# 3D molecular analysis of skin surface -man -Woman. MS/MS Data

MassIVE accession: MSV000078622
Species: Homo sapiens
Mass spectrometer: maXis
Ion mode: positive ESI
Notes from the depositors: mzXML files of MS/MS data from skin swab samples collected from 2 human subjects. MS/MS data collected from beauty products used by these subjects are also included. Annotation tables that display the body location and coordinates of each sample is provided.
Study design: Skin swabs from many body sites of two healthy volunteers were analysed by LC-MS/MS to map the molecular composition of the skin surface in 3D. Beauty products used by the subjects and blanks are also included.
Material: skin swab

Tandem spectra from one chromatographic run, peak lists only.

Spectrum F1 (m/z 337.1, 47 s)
[337.1:100]
[217.0:51]
[294.4:40]
[226.2:39]
[321.3:37]
[319.2:35]
[295.9:33]
[274.4:32]
[111.1:30]
[311.5:28]

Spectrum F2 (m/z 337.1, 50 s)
[337.1:100]
[321.2:21]
[230.0:19]
[270.0:19]
[335.3:19]
[223.1:17]
[313.2:16]
[221.3:15]
[216.4:14]
[331.2:14]

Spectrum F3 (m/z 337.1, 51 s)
[337.1:100]
[227.1:16]
[223.1:15]
[327.4:13]
[337.2:12]
[311.2:10]
[337.0:5]
[208.5:3]
[198.5:2]

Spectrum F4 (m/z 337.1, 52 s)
[337.1:100]
[125.1:14]
[271.0:13]
[268.3:13]
[227.1:13]
[266.4:12]
[99.0:12]
[249.0:12]
[288.1:12]
[275.2:11]

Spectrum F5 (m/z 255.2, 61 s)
[115.1:100]
[184.5:75]
[186.0:73]
[219.2:71]
[220.9:69]
[172.1:63]
[213.1:49]
[82.2:35]
[82.2:25]

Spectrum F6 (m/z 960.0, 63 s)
[960.0:100]
[887.3:44]
[603.1:40]
[843.5:39]
[782.5:36]
[860.9:36]
[807.7:35]
[820.0:34]
[602.8:30]
[250.2:28]

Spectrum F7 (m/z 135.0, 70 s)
[135.1:100]
[105.5:40]
[85.1:33]
[116.1:24]

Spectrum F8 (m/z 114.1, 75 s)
[114.1:100]
[113.0:26]

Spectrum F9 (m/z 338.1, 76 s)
[338.1:100]
[253.7:51]
[100.1:41]
[334.2:41]
[328.9:40]
[173.0:39]
[209.2:39]
[270.1:38]
[256.8:37]
[111.1:35]

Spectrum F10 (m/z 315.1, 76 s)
[150.1:100]
[149.1:54]
[257.2:40]
[219.2:37]
[313.2:37]
[128.1:35]
[315.2:32]
[315.2:30]
[161.4:28]
[143.0:26]

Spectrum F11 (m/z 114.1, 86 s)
[114.1:100]
[86.4:43]
[112.1:34]
[83.1:29]

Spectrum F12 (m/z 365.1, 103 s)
[365.1:100]
[365.2:11]
[343.2:6]
[142.0:6]
[328.2:6]
[250.2:6]
[342.2:6]
[233.1:6]
[111.2:6]
[341.2:6]

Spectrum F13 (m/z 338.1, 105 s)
[338.1:100]
[87.0:89]
[146.0:87]
[168.5:85]
[258.5:82]
[320.2:75]
[336.1:75]
[204.8:62]
[113.1:60]
[334.0:58]

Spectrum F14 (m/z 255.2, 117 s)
[154.1:100]
[105.1:80]
[216.2:71]
[133.5:58]
[127.1:55]
[143.1:55]
[167.1:54]
[149.1:51]
[107.9:50]
[249.0:50]

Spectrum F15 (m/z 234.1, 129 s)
[234.1:100]
[211.0:83]
[177.0:70]
[232.0:68]
[144.0:60]

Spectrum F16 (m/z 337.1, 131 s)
[337.1:100]
[199.1:18]
[245.1:17]
[311.2:15]
[331.2:15]
[187.2:13]
[280.0:13]
[122.8:13]
[245.0:12]
[293.1:11]

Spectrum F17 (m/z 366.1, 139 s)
[366.1:100]
[325.2:25]
[239.4:23]
[289.5:20]
[359.4:20]
[194.7:19]
[120.4:17]
[306.3:17]
[297.2:16]
[241.9:16]

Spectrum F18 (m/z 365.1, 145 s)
[365.1:100]
[153.0:7]
[282.0:6]
[311.3:6]
[155.2:6]
[344.5:6]
[365.1:6]
[221.0:6]
[243.1:6]
[333.6:6]

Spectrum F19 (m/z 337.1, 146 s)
[337.1:100]
[261.5:14]
[335.2:13]
[89.3:12]
[94.3:11]
[295.2:11]
[130.5:10]
[200.1:10]
[277.2:10]
[136.3:9]

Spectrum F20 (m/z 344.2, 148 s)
[163.1:100]
[277.1:42]
[156.7:39]
[344.3:39]
[105.0:37]
[164.1:36]
[137.8:35]
[162.8:34]
[239.8:34]
[244.8:34]

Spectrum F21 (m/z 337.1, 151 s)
[337.1:100]
[260.0:10]
[220.6:10]
[289.1:9]
[317.0:9]
[258.9:8]
[246.0:8]
[254.0:8]
[198.1:8]
[337.0:8]

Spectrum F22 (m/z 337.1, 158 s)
[337.1:100]
[318.3:10]
[287.9:10]
[197.0:10]
[255.2:9]
[198.9:9]
[265.0:9]
[116.2:8]
[240.6:8]
[132.3:7]

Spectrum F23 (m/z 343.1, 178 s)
[163.1:100]
[105.0:85]
[295.2:46]
[165.0:45]
[294.9:43]
[292.7:38]
[164.1:33]
[126.3:32]
[323.2:32]
[327.2:30]

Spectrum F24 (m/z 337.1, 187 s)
[337.1:100]
[337.2:19]
[287.1:17]
[335.2:17]
[133.6:14]
[295.0:13]
[111.6:12]
[323.1:12]
[335.2:12]
[254.2:11]

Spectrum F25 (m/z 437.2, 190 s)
[437.2:100]
[343.2:36]
[211.0:34]
[194.1:33]
[171.9:30]
[393.2:29]
[421.2:23]
[261.1:23]
[401.8:23]
[350.2:20]

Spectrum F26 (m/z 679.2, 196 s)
[365.1:100]
[366.1:44]
[421.9:41]
[281.2:39]
[337.1:39]
[290.0:37]
[314.2:37]
[218.9:36]
[613.3:34]
[507.6:32]

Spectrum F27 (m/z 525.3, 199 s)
[525.3:100]
[450.2:50]
[402.8:50]
[337.1:44]
[432.1:40]
[433.1:36]
[396.8:31]
[323.1:30]
[338.1:30]
[459.3:21]

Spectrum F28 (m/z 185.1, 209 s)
[185.1:100]
[145.1:30]
[116.0:25]
[138.5:24]
[150.9:21]
[164.1:21]
[119.0:20]
[183.1:20]
[91.4:19]
[141.7:18]

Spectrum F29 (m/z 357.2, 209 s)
[357.2:100]
[250.2:57]
[250.7:35]
[305.2:34]
[321.2:34]
[163.1:29]
[241.1:29]
[263.2:26]
[286.9:26]
[105.0:25]

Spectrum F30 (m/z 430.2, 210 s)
[430.2:100]
[216.1:92]
[430.3:55]
[139.2:42]
[76.0:40]
[178.0:37]
[218.2:34]
[99.0:34]
[430.2:30]
[389.1:27]
